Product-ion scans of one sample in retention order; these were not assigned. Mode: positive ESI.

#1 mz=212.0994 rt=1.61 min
149.0588 100
105.0325 19
150.0610 13
130.0021 7
102.1069 7
141.9767 6
155.0945 6
179.0380 6
105.0510 6
143.9995 6
108.0853 6
99.0438 5
158.9930 5
153.0540 5

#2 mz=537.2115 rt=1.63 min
337.1053 100
338.1110 60
225.1112 28
339.1236 20
249.0080 15
144.0497 14
149.0646 14
337.0658 13
365.1291 13
365.1557 13
223.0980 12
327.1188 12
273.0235 11
100.0128 11

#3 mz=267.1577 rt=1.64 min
249.1452 100
139.0773 62
85.0087 50
221.1493 50
205.0182 46
107.0834 45
157.0640 45
244.9756 43
206.0470 42
250.1605 42
185.0051 41
242.9940 41
121.0987 41
213.0535 39

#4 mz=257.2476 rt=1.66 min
257.2495 100
239.1341 51
163.0744 46
105.0349 43
131.0719 35
125.1016 34
187.0058 33
179.0781 32
173.0122 30
127.0747 29
197.0789 29
133.0814 28
159.1034 26
142.1616 26

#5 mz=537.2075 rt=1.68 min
337.1049 100
225.1086 23
338.1067 12
309.0681 10
187.9502 9
197.0258 9
365.1373 9
337.9385 9
403.1219 9
283.1131 9
336.7993 9
223.0950 8
264.0883 8
291.0852 8

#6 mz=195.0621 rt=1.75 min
195.0636 100
151.0979 31
179.1027 29
177.1282 28
179.0827 28
133.0845 26
177.1018 24
117.0878 24
100.0824 22
105.0342 21
139.0714 21
149.1471 21
136.0685 20
140.1589 20

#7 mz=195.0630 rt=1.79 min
195.0654 100
177.0954 53
151.0417 42
131.1060 35
156.0292 34
131.0832 32
148.0759 29
95.0871 27
155.9672 26
178.0553 26
159.1183 25
135.0777 18

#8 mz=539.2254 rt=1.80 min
337.1062 100
338.1072 38
225.1098 24
337.1446 13
339.1075 11
365.1348 10
290.0990 9
338.1625 9
263.0878 9
385.0616 8
223.0924 8
97.0980 8
319.0474 8
195.0607 8

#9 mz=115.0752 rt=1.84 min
115.0736 100
97.0667 33
75.0238 10

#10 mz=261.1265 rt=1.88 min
261.1299 100
123.0864 14
254.0772 13
109.0692 12
122.0960 12
228.0987 12
242.1795 12
116.9845 12
95.0832 11
259.0793 11
204.7847 11
151.1100 10
118.0836 10
234.0665 10

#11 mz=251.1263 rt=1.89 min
251.1227 100
231.1289 49
81.0691 47
152.0792 47
153.0491 47
234.7360 47
207.0095 44
170.9890 43
217.0908 43
118.0901 41
105.0300 40
128.1052 40
193.1166 38
118.1052 36

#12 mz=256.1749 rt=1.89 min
239.1451 100
163.0744 68
165.0909 29
105.0314 29
183.1037 28
179.0699 27
210.8308 27
201.0950 26
240.1404 26
221.1133 26
197.0759 25
95.0464 24
239.0744 24
97.0275 24

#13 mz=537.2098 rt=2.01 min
337.1062 100
338.1091 25
225.1087 13
339.1123 6
365.1350 6
336.9925 5
241.1412 5
226.1213 5
231.0593 4
279.0869 4
243.1115 4
282.1003 4
511.0252 4
195.0718 4

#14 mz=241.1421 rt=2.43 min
241.1442 100
207.1388 76
225.1102 73
223.1282 63
125.0926 57
95.0486 56
135.0804 56
225.1503 56
99.0412 45
205.1320 40
219.0605 40
139.0737 40
105.0688 39
129.0587 39

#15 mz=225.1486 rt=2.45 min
123.0808 100
181.0520 98
207.1371 90
149.0987 77
155.0748 76
207.0983 56
123.1195 55
208.1368 55
150.0977 47
209.1651 46
141.0908 43
142.9733 43
143.1051 40
115.8927 40

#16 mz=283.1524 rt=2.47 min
283.1527 100
251.0869 10
265.1423 9
247.1324 9
177.0884 8
151.0758 8
237.1665 7
267.1578 7
167.1069 6
247.1781 5
221.1218 5
190.0570 5
225.0497 5
235.9985 5

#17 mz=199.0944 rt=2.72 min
199.0957 100
181.1227 24
155.0733 23
141.0927 22
140.0411 22
163.0769 22
139.0760 20
162.0985 20
109.1004 19
113.0641 19
152.0401 18
153.0614 18
181.1615 18
107.0833 18

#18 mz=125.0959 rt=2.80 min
91.8719 100
97.1000 98
107.0669 98
89.9406 89
123.0401 73
107.0874 71
82.8851 27

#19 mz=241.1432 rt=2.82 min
99.0442 100
125.0940 94
165.0884 78
181.1283 71
225.1134 71
241.1459 68
205.1207 63
163.1125 53
164.0786 47
223.1069 47
134.0678 41
181.0463 41
204.1198 41
180.1116 40

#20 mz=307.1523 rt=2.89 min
307.1509 100
289.1401 26
127.0860 16
109.0682 10
161.0097 10
269.1388 9
97.0296 9
113.8497 9
121.1052 9
177.1124 9
185.1079 8
258.0887 8
204.0744 8
86.0954 8

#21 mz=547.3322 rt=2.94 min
337.1041 100
547.3325 86
133.0873 75
267.1554 68
305.1462 61
89.0600 60
338.1068 60
181.0490 49
307.1524 48
233.0778 40
306.1353 35
221.1331 34
503.3040 34
177.1119 34

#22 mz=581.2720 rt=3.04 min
267.1565 100
268.1611 27
337.1065 12
181.0492 6
273.0721 5
345.1684 5
285.1379 5
309.1673 5
340.1787 5
321.1354 5
107.0896 4
401.1606 4
547.2905 4
265.1378 4

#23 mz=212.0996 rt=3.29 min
149.0612 100
105.0337 50
150.0629 17
106.0367 5

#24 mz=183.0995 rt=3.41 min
183.1005 100
165.0893 46
156.1359 37
137.1314 32
165.1277 31
95.0851 29
125.0611 28
97.0647 25
123.0444 24
138.0990 24
107.0832 23
123.0795 23
125.0947 23
105.0665 21

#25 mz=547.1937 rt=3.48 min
337.1057 100
338.1061 24
233.0797 19
227.1248 7
181.1223 6
545.2818 6
183.1118 5
143.1111 5
110.0346 4
234.0774 4
513.2745 4
509.2979 4
290.7189 4
279.0936 4

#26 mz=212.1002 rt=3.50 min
149.0596 100
105.0334 40
150.0624 17
106.0362 4
151.0647 4
195.1276 2

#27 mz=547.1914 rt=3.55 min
337.1051 100
338.1092 18
233.0769 17
545.1601 13
229.1484 7
443.1368 6
261.1170 6
335.1376 5
545.3098 5
164.1371 5
428.1678 5
511.2858 5
185.0852 5
166.1474 5

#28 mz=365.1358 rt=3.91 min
365.1350 100
105.0668 22
127.1173 21
225.1037 21
249.1586 20
363.2173 20
209.1185 18
349.2278 18
363.1857 16
200.1098 15
267.1549 14
189.1240 14
257.0774 14
348.1828 14

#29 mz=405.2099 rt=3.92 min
387.2019 100
231.1238 65
245.1359 62
167.0713 32
385.2267 30
227.1256 29
111.0840 28
217.1068 27
97.1001 23
153.0861 22
388.2071 22
369.1871 19
403.1617 18
279.1371 18

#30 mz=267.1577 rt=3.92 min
267.1553 100
196.0394 16
165.1396 15
249.1496 14
99.0411 12
131.0833 12
190.0600 12
114.1001 12
249.0614 12
85.0748 12
120.1425 11
199.2335 11
231.1313 11
238.2394 11

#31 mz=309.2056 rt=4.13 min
309.2086 100
293.2107 43
273.1823 43
307.1969 40
291.1962 38
138.0907 37
292.1957 37
105.0668 36
223.1287 35
248.1775 29
265.2041 29
205.0582 27
233.0825 27
290.1725 27

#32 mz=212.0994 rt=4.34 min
149.0597 100
105.0331 24
150.0618 11
149.1302 11
195.1220 6
193.1215 5
153.0979 5
83.0463 4
175.1497 4
133.1037 4
106.0348 4
81.0692 4
123.1130 4
191.0699 4

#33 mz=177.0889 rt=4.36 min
177.0906 100
113.9006 44
141.0896 34
119.0491 33
106.9909 30
119.0816 30

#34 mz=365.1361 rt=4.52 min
365.1374 100
329.1908 16
216.1021 15
315.1574 15
345.1366 14
328.1972 14
363.2361 13
167.0632 12
147.1172 12
183.1050 11
363.2777 11
122.0960 11
189.1293 10
349.2346 10

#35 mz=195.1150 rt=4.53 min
82.9895 100
149.1373 21
182.1099 18
123.0093 18
139.0556 17
177.1308 17
107.0854 17
105.0382 16
93.0685 15
133.1028 15
167.1226 14
168.0980 13
137.0650 12
171.0332 11

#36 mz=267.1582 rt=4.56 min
267.1560 100
251.1593 25
149.1276 24
248.1554 22
134.0885 22
135.1181 22
231.0957 22
247.1762 22
206.1569 21
240.8111 21
131.0855 20
97.1000 20
85.0619 19
206.1125 18

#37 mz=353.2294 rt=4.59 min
353.2275 100
351.2133 43
301.1898 19
333.1992 13
184.0714 13
295.1385 12
134.0632 12
171.1113 12
334.1910 11
161.0979 11
226.1218 11
96.0900 11
303.1524 11
105.0688 10

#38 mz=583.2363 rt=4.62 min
583.2327 100
523.2145 57
581.3440 35
581.3279 31
201.1229 31
580.3436 31
343.1476 27
463.1927 27
581.2886 26
581.2507 25
143.0916 24
165.0912 24
259.2077 24
267.1273 22

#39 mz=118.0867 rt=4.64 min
118.0862 100
90.0558 12

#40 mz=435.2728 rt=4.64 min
435.2719 100
399.2371 33
417.2572 31
245.1373 29
227.1276 27
246.1442 27
171.1025 26
433.2186 23
419.2482 23
433.2549 23
109.0633 20
303.1668 18
188.0705 18
377.1231 18

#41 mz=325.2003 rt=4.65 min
309.2042 100
323.1823 73
193.1254 68
305.1776 67
291.1503 61
291.1911 57
109.0674 56
323.2160 55
123.0836 53
183.0665 53
140.0791 53
165.0888 53
125.0577 50
205.1467 50

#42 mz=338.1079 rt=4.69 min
338.1071 100
319.2325 19
217.1409 17
279.2435 16
113.1097 15
131.0856 15
179.1314 14
195.1336 14
263.1171 13
274.1877 13
85.0308 13
195.0971 13
99.0569 13
131.0470 12

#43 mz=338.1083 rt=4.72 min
338.1074 100
323.1905 22
109.1026 19
105.0302 19
157.1039 19
336.1963 19
123.0755 19
336.2253 19
145.1014 18
147.0595 18
223.1070 17
278.8748 16
93.0695 16
115.0406 16

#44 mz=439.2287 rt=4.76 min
439.2291 100
437.2499 30
209.1171 23
180.1436 20
201.1289 20
437.3272 19
115.0789 19
267.1184 19
211.0952 18
255.1419 18
149.0936 18
279.1785 18
191.1082 17
205.1178 16

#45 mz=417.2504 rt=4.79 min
399.2339 100
415.2555 70
415.2157 59
211.1371 58
143.1065 53
229.1432 51
97.1031 50
399.2898 48
398.3510 47
363.2238 46
230.1570 42
245.1387 40
105.0688 39
167.1098 39

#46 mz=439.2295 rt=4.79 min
439.2308 100
437.2919 49
407.2434 44
423.3259 43
201.1275 41
313.7511 34
381.1672 33
426.7012 33
105.0362 32
165.0911 32
155.1071 32
359.1863 32
109.1004 31
157.1213 31

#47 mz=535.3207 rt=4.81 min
535.3223 100
533.3044 55
184.0740 28
518.3223 27
477.2889 24
391.2036 18
419.2390 18
177.1302 18
387.2365 17
267.1533 14
533.1935 14
251.1219 13
361.1984 13
273.1825 12

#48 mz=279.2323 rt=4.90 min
279.2295 100
95.0843 73
247.1203 69
233.1354 52
105.0668 46
85.0674 45
93.0712 44
95.0504 44
139.1160 44
154.0740 42
94.8664 42
96.0881 42
201.0812 42
274.0823 42

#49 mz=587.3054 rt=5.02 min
569.2943 100
570.2991 64
227.1302 51
399.1949 50
383.2036 47
245.1436 36
413.2172 36
189.1120 30
401.2129 27
357.1904 21
157.0874 21
535.3312 20
552.2983 20
229.1439 19

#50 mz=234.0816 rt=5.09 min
234.0810 100
199.1325 41
123.0998 34
217.1702 33
192.9540 31
139.1113 30
217.1438 29
189.8409 27
123.1219 26
130.1338 26
155.0081 25
191.1386 24
127.0860 21
227.1034 21

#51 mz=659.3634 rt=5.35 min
227.1251 100
623.3372 80
345.1677 71
397.2235 64
641.3545 49
245.1350 45
281.2118 45
125.0960 43
605.3723 43
605.3270 42
472.2638 40
657.3539 40
349.1957 38
351.2162 37

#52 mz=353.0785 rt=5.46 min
353.0813 100
173.0983 14
346.3582 13
103.0855 13
91.0525 12
123.0842 12
135.0755 12
93.0723 12
103.0702 12
181.1160 12
153.0540 12
277.1841 12
189.1840 11
179.1525 11

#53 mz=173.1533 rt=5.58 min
173.1513 100
87.0942 34
130.0634 32
99.0806 30
137.0603 29
103.0764 22
155.1087 22
113.0937 4

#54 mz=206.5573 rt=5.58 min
105.0336 100
160.9908 58
195.0553 51
184.0114 42
97.0981 41
204.0523 41
161.1458 36
178.9987 34
143.1112 28
201.0078 26
165.1064 25
202.9882 23
203.1270 12
197.1486 11

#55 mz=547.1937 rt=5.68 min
337.1057 100
233.0772 29
338.1078 27
545.3159 9
163.1505 8
338.2457 6
245.1398 5
173.1167 4
290.1431 4
163.0778 4
339.2482 4
242.9939 4
340.1602 4
89.0586 4

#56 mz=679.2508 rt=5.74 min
365.1372 100
337.1049 58
366.1392 29
338.1086 20
337.2335 15
365.2298 14
367.2364 8
367.1414 7
677.3787 7
351.1810 6
123.0447 6
353.2328 6
364.2678 6
367.2094 5

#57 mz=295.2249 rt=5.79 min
295.2249 100
277.2140 32
95.0881 25
293.2096 18
131.0673 16
196.1394 15
203.1099 14
111.0755 14
149.0960 13
123.0820 13
83.0861 13
180.1107 13
189.1094 13
270.2583 13

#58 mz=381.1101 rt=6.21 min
381.1097 100
245.1532 20
354.6645 20
361.1968 19
227.1240 19
367.6896 19
157.0962 19
364.3012 19
95.0852 18
264.1916 16
304.1671 15
110.8786 15
228.9100 15
321.2917 15

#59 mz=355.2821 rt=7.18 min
355.2829 100
353.2984 19
95.0861 17
186.9789 12
353.0783 11
303.2740 11
85.1005 11
335.2877 10
154.1087 10
225.2250 10
243.0904 10
264.3182 10
151.1129 10
217.1148 10

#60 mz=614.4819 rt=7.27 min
614.4813 100
133.0854 52
597.4506 39
396.3676 21
271.2657 18
177.1140 17
612.4662 15
598.4531 12
173.1376 12
384.7263 12
612.3962 12
317.1685 12
109.1025 11
612.4271 11

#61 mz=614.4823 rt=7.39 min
614.4860 100
612.4635 33
597.4576 25
133.0866 23
177.1155 23
279.2301 17
171.1010 14
327.2520 14
611.4257 14
217.1643 13
309.1836 13
330.7313 13
215.1244 12
97.1021 12

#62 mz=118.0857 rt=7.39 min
118.0877 100
117.5486 12

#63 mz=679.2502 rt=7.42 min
365.1369 100
337.1025 52
366.1393 41
338.1071 16
677.4755 9
367.1385 7
133.0836 5
676.4955 5
672.9350 4
677.2267 4
363.2132 4
339.1013 4
243.1057 4
226.1156 4

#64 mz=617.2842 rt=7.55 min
615.4231 100
614.4841 53
615.4831 41
157.0833 20
351.1550 18
337.1027 17
269.1371 17
598.4677 16
107.0506 14
415.2535 13
389.1649 12
602.9102 12
431.1230 12
556.8515 12

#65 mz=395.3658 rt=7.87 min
395.3673 100
377.3260 34
145.1023 31
159.1169 26
227.2000 25
107.0800 25
133.1014 19
147.1201 19
187.1444 18
241.1938 17
195.1217 17
393.2852 16
173.1294 16
379.3375 16

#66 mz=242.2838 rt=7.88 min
242.2863 100
123.0820 20
227.1241 19
201.1261 17
163.1124 17
167.1020 14
113.0578 14
239.0930 13
147.0810 13
183.1065 13
145.0989 12
121.1031 5
191.1412 3

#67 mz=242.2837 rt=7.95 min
242.2863 100
201.1882 14
123.0799 12
225.1125 12
225.1483 10
115.9613 9
187.1445 9
207.1413 8
151.8319 7

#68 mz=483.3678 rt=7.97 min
483.3677 100
465.3712 71
466.3774 32
481.3604 31
133.0828 30
481.2412 28
173.1155 21
143.0659 21
207.1057 21
271.2578 20
127.0791 19
157.9870 18
163.0845 18
113.0577 17

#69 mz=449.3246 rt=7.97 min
449.3227 100
447.3381 17
189.1703 13
413.3379 12
253.1985 12
447.2318 12
322.2046 10
260.8036 10
349.2906 10
235.1687 10
85.0985 9
241.1968 9
133.0844 9
180.0769 9

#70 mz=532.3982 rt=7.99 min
455.3471 100
515.3746 48
189.1183 46
94.0703 34
246.1460 32
241.2277 32
243.1550 30
483.3526 30
255.0446 29
305.2081 29
211.1514 28
105.0321 28
317.2039 28
134.0885 28

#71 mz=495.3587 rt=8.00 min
477.3379 100
493.3435 78
183.0984 70
163.1099 69
479.4578 67
285.2509 60
117.0921 54
141.0899 54
167.0455 53
115.1130 51
461.4041 51
97.1000 50
178.1269 50
440.3587 50

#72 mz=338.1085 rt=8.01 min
338.1085 100
121.1009 12
186.7748 10
225.8289 10
167.1406 9
179.0886 9
204.9015 9
307.1246 9
290.3362 9
250.0850 8
321.2563 8
259.1403 8
113.1318 8
200.8894 8

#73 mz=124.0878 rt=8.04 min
124.0875 100
107.0588 7

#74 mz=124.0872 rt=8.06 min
124.0873 100
121.0397 7

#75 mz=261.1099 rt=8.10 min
261.1103 100
127.1105 19
156.0044 17
109.0983 15
227.1734 13
97.0667 13
209.1544 11
199.0678 9
244.2131 3

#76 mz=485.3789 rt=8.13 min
485.3784 100
483.3448 37
466.3820 31
465.3726 28
483.3986 19
437.3380 18
441.3328 18
209.1120 14
468.4575 13
143.0708 13
196.1339 13
97.0981 13
123.1284 13
151.0686 13

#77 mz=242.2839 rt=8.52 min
242.2861 100
170.0313 18
225.1424 15
237.0811 13
201.1854 12
179.1100 12
212.1174 11
182.1368 11
216.1256 9
180.2024 1

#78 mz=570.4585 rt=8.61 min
570.4565 100
553.4357 45
127.1500 31
156.1065 28
277.1747 26
293.2149 25
383.3112 23
568.4243 22
315.1583 21
141.0642 20
183.2058 19
113.1404 19
171.1323 19
173.1503 18

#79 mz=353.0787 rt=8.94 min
351.2227 100
244.2260 56
151.1055 51
128.1550 50
181.0869 50
313.1778 47
335.2476 47
80.9422 46
351.2780 45
147.9988 40
330.7280 40
353.0779 40
293.1411 39
177.1152 38

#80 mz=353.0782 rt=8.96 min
351.2114 100
353.0821 60
133.0800 34
166.1297 33
334.3562 33
249.1461 32
271.1383 28
114.1363 26
153.1034 25
334.3090 25
253.1342 24
300.2592 24
250.1355 24
313.1705 22

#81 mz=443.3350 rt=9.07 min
443.3352 100
179.0643 27
441.3599 22
146.1113 14
236.9802 11
318.1715 11
315.0957 10
211.2008 10
152.8354 9
111.1154 9
277.2209 9
425.3393 9
427.4203 9
389.1530 8

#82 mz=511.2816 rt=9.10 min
142.9377 100
365.1389 26
203.1808 26
254.2504 23
509.3951 21
133.1029 20
158.0945 20
107.0875 19
181.1188 18
99.0390 17
312.2599 17
97.0694 16
341.1729 16
135.1148 16

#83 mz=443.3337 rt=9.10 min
443.3368 100
389.1712 7
315.0960 7
343.1621 7
441.7908 6
101.0991 6
219.2107 5
89.0568 5
100.1085 5
427.8885 5
441.3771 5
105.9407 5
279.2299 4
86.0935 4

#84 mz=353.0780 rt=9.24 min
351.2126 100
353.0761 71
230.1660 39
307.2466 31
167.0532 31
80.9457 30
321.2848 29
216.9237 26
270.1407 26
319.2891 26
233.1521 23
261.1666 22
218.9165 22
294.1693 22

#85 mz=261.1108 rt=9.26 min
261.1117 100
192.0629 9
87.0441 7
208.1265 7
96.0821 7
139.1487 7
127.0343 6
210.0580 6
131.1150 6
227.1621 6
173.1349 6
189.0390 6
169.0890 6
109.0713 6

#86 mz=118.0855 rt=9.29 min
118.0861 100
91.0564 34
75.3428 4

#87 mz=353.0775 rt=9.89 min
353.0778 100
351.2167 73
216.9238 47
333.2043 37
163.0818 28
90.9766 27
325.1333 25
351.1679 25
148.9624 24
158.9649 24
189.1182 24
279.1665 22
189.1428 21
218.9186 21

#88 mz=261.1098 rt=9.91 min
261.1076 100
242.1055 14
162.0227 13
99.0786 12
125.0282 12
160.1104 12
184.1059 11
178.0952 11
225.1156 11
158.9655 10
202.1254 9
243.0467 9
205.1435 8
227.1273 7

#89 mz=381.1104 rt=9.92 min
133.0861 100
363.3082 66
115.0747 65
106.9547 55
88.0504 53
162.0531 51
312.1265 50
109.1046 50
158.9580 45
147.0425 43
311.1229 43
340.4023 43
379.2079 40
174.1094 39

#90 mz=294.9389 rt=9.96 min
90.9763 100
226.9509 94
158.9660 31
237.1090 24
171.0856 21
277.1775 20
180.1306 20
223.0894 20
213.1134 19
228.9617 18
228.8805 17
262.9079 17
206.1244 17
214.1229 17

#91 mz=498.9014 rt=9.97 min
226.9527 100
158.9644 69
188.0896 33
362.9262 33
321.2462 29
227.9492 28
228.9497 28
232.9068 28
156.8077 26
333.9024 26
430.9127 26
294.9443 26
323.2302 26
338.1109 25

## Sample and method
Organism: Homo sapiens
Mass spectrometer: maXis
Preparation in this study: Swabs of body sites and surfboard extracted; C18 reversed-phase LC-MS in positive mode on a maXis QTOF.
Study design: Skin and surface swab metabolomics of surfers sampled, covering body sites and the surfboard. The design compares body site and surfboard across volunteers.
Material: skin swab: Eye
Method: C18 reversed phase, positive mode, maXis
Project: Surferbiome Ireland
